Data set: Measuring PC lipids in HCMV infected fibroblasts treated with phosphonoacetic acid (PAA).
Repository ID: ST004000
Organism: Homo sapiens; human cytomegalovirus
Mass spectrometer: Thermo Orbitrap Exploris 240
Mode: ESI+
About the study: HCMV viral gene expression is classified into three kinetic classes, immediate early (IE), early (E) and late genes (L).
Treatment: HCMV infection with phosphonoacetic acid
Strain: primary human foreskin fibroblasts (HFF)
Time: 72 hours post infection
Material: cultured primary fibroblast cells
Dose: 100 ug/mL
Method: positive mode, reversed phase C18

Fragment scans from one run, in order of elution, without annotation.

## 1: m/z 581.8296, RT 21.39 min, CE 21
above 50% of base peak	545.0881,269.7820,253.2602,146.0969,139.0205,65.0024

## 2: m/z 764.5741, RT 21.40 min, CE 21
above 50% of base peak	102.1276
20-50%	764.5736

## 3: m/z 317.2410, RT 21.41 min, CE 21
above 50% of base peak	102.1277
5-20%	208.1925,191.9924,95.0413,65.9157

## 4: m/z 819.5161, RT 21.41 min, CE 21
above 50% of base peak	156.1747
20-50%	815.0609,770.5692,639.7335,446.3226,318.8161

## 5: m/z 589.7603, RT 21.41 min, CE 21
above 50% of base peak	589.7578,102.1275
20-50%	475.2396,330.8454,88.9491
5-20%	502.5788

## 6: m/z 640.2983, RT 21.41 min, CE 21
above 50% of base peak	102.1277
5-20%	543.5762,235.8409,156.0589,103.1309

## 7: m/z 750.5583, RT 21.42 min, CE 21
above 50% of base peak	750.5582,88.1120

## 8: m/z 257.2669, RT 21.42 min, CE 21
above 50% of base peak	257.2669
below 5%	246.8504,219.1826,217.9225,196.0050,195.0124,154.0600,130.9819,82.9700,80.8928,78.0295

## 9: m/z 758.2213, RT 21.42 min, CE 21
above 50% of base peak	758.2207
20-50%	299.0616
5-20%	503.1056,429.0881,415.0363,359.0289,355.0695,341.0175,281.0510,221.0850,149.0449
below 5%	514.1304,382.9108,239.0945,228.2903,225.0433,205.9655,98.0074

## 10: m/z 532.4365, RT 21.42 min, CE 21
above 50% of base peak	142.1229
20-50%	252.8539,244.2297,142.1588

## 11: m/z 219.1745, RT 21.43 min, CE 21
above 50% of base peak	219.1742
below 5%	216.9620,188.1989,133.9075,64.0376

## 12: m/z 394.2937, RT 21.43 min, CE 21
above 50% of base peak	394.2989,378.9987,209.1169
20-50%	288.1705,90.0778,62.8879,57.0700

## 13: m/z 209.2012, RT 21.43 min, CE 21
above 50% of base peak	209.2010
below 5%	149.0232

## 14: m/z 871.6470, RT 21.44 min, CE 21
above 50% of base peak	209.2013
5-20%	589.0159,479.0275,280.2200

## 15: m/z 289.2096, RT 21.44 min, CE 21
above 50% of base peak	88.1120
5-20%	158.8172,127.1194,98.8603,87.1143,69.9721

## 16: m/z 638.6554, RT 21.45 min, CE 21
above 50% of base peak	102.1277
20-50%	638.6564
5-20%	565.5666,537.5342,371.3155

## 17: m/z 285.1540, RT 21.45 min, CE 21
above 50% of base peak	285.1538,243.1070,201.0600,159.0131
20-50%	241.0916,116.9661
5-20%	280.0096,199.0444,89.0762

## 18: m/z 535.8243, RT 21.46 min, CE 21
above 50% of base peak	535.8242,330.8440
20-50%	476.7767,382.7856,299.0626,281.0516,159.1620

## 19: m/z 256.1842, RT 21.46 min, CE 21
above 50% of base peak	256.1841
below 5%	194.0094,125.1073,88.0758

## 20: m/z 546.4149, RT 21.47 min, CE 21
above 50% of base peak	156.1384
20-50%	414.1270,285.1921,123.9283,70.9137

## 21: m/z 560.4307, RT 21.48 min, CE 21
above 50% of base peak	473.2761,459.3138,286.1137,170.1539,160.1791,150.9643,146.8755,129.9693,125.1602,123.9932

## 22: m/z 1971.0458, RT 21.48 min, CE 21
above 50% of base peak	1204.7810,1019.9368,933.8169,740.6504,732.3101,711.2492,512.0016,368.0830,363.1932,322.5871,298.9767,295.3653,233.8958,174.8069,167.9265,163.6758

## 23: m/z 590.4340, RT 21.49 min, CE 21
above 50% of base peak	102.1276
20-50%	590.4305,330.8457
5-20%	536.7435,499.1315,310.9011,257.8560,251.9720

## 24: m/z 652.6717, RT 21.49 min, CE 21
above 50% of base peak	88.1121
20-50%	652.6719
5-20%	593.6003,509.2672,484.7374,349.7276,327.3385,305.1689,181.2132,99.9441

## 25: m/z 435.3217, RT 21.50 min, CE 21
above 50% of base peak	435.3259
20-50%	394.6001,301.6659,252.6052,180.2917,73.7496,69.2335,64.4734,50.4708

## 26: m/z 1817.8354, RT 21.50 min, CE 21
above 50% of base peak	1776.3210,957.1473,900.6287,667.1782,521.3530,402.7421,204.8783,192.4225

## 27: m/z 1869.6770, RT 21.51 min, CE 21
above 50% of base peak	911.8515,902.4271,853.6808,830.7327,462.9406,294.0810,291.3035,246.1565,217.7128

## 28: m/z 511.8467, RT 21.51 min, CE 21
above 50% of base peak	469.8014,406.7911,327.2022,312.1691,133.0859,89.0597
20-50%	361.7942,349.1345,278.3384

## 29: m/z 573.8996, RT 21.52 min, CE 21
above 50% of base peak	444.8500,344.1553,329.3918,298.0880,172.1337

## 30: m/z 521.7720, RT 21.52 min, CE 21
above 50% of base peak	521.7718,330.8435
5-20%	451.1863,102.1275,62.0613

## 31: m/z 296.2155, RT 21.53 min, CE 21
above 50% of base peak	296.2155
20-50%	207.1855
5-20%	125.1073
below 5%	90.9767

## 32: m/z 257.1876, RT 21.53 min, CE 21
above 50% of base peak	257.1875
below 5%	253.0785,196.0048,195.0119,60.9074,60.9044

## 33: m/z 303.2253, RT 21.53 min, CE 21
above 50% of base peak	102.1277
5-20%	262.7586,144.8613,88.1122

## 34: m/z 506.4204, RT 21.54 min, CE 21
above 50% of base peak	504.0904,201.0269,144.8704,136.8215,120.8529,119.8621,114.0978,88.1120

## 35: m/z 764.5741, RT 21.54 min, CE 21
above 50% of base peak	102.1276
20-50%	202.0898,103.1310
5-20%	670.2885,365.2796,261.2020,232.9806,231.8308,182.0661,145.9341

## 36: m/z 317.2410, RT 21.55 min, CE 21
above 50% of base peak	102.1276
5-20%	299.0341,147.8830,138.9437,54.8994

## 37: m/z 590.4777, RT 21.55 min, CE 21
above 50% of base peak	102.1278
20-50%	330.8452
5-20%	569.6121,563.8914,557.1271,446.4598,446.2865,382.4356

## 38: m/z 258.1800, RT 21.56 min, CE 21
above 50% of base peak	258.1787
5-20%	196.0055
below 5%	197.2169,75.0821

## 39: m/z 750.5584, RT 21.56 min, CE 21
above 50% of base peak	750.5582,88.1120

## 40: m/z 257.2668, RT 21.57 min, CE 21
above 50% of base peak	257.2668
below 5%	196.0052,195.0125,185.0257,176.1878,118.9052,103.8840,101.0532

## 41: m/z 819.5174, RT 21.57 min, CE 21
above 50% of base peak	742.4855,674.2318,527.6184,490.0872,253.8131,231.8766,227.9821,207.2401,198.7690,156.1744

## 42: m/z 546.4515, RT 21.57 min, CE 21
above 50% of base peak	466.3318,211.2584,205.9477,179.7872,156.1383,69.0925

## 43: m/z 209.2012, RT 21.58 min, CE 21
above 50% of base peak	209.2009
below 5%	167.0338,149.0232

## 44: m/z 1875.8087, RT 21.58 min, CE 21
above 50% of base peak	505.5468,478.8752,329.3706,328.6219,299.3552,280.5511,236.1939

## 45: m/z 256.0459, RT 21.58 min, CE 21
above 50% of base peak	256.0460,194.0093
5-20%	125.1070

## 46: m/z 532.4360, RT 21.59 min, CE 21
above 50% of base peak	142.1227
20-50%	422.6439,293.9082,194.3994,141.5997,123.0887,103.4084,71.1470

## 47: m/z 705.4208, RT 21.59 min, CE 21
above 50% of base peak	625.8082,426.5115,267.0559,202.8772,96.0713

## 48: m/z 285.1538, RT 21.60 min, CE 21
above 50% of base peak	285.1535,243.1069,201.0600,159.0131
20-50%	241.0909,116.9659
5-20%	262.9534,199.0441,137.8910,125.9091,57.0296

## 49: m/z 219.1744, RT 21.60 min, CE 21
above 50% of base peak	219.1743
below 5%	217.1925,77.0429,58.9881

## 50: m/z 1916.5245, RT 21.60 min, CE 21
above 50% of base peak	929.7964,480.0161,292.8557,256.3510,190.2896,160.3873

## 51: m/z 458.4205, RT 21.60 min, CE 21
above 50% of base peak	307.7841,262.5302,156.3131,116.1492,113.0256,110.5531,109.4018,92.1761,88.2661,73.7673,62.7109

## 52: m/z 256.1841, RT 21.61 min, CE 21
above 50% of base peak	256.1840
below 5%	194.0093,125.1073

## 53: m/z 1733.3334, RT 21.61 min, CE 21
above 50% of base peak	1365.8933,508.8999,372.9461,253.3151,226.3687,201.0707,186.7678,179.6014

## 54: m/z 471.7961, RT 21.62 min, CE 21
above 50% of base peak	413.2661,102.1278,80.9480
20-50%	413.0304,411.8460,369.7211,222.1270,219.7902,146.1665,63.0661

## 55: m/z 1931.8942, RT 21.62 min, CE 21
above 50% of base peak	1519.1255,1442.5876,1264.8345,1143.7574,890.8334,835.8941,646.5481,511.0522,283.0929,275.2452,226.7617,220.3352,200.2332,174.5392

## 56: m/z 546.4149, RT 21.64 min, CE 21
above 50% of base peak	330.3615,156.1386,85.0107
20-50%	415.0504,284.3214,150.9926

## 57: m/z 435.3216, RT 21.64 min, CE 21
above 50% of base peak	435.3250
20-50%	429.3168,348.7474,235.8778,229.1341,202.0899,142.1769,69.9528

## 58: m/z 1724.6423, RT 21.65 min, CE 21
above 50% of base peak	1204.1740,1084.7588,906.8816,680.8674,311.0585,294.4843,282.3190,227.2610,180.5663,176.8024,151.9659

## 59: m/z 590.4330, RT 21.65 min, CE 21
above 50% of base peak	102.1276
20-50%	590.4306,330.8447
5-20%	453.0739,333.0121,293.1449,258.1024,220.1544,77.0089

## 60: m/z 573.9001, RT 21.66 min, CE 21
above 50% of base peak	537.8810,446.2668,199.0010,104.9600

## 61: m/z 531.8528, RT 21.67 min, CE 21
above 50% of base peak	142.1225
20-50%	442.4728,381.9461,252.1384,249.1654

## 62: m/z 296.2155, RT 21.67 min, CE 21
above 50% of base peak	296.2155
20-50%	207.1856,125.1073
below 5%	90.9767

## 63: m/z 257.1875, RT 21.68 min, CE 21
above 50% of base peak	257.1875
below 5%	196.0050,195.0124,131.9942,72.8883
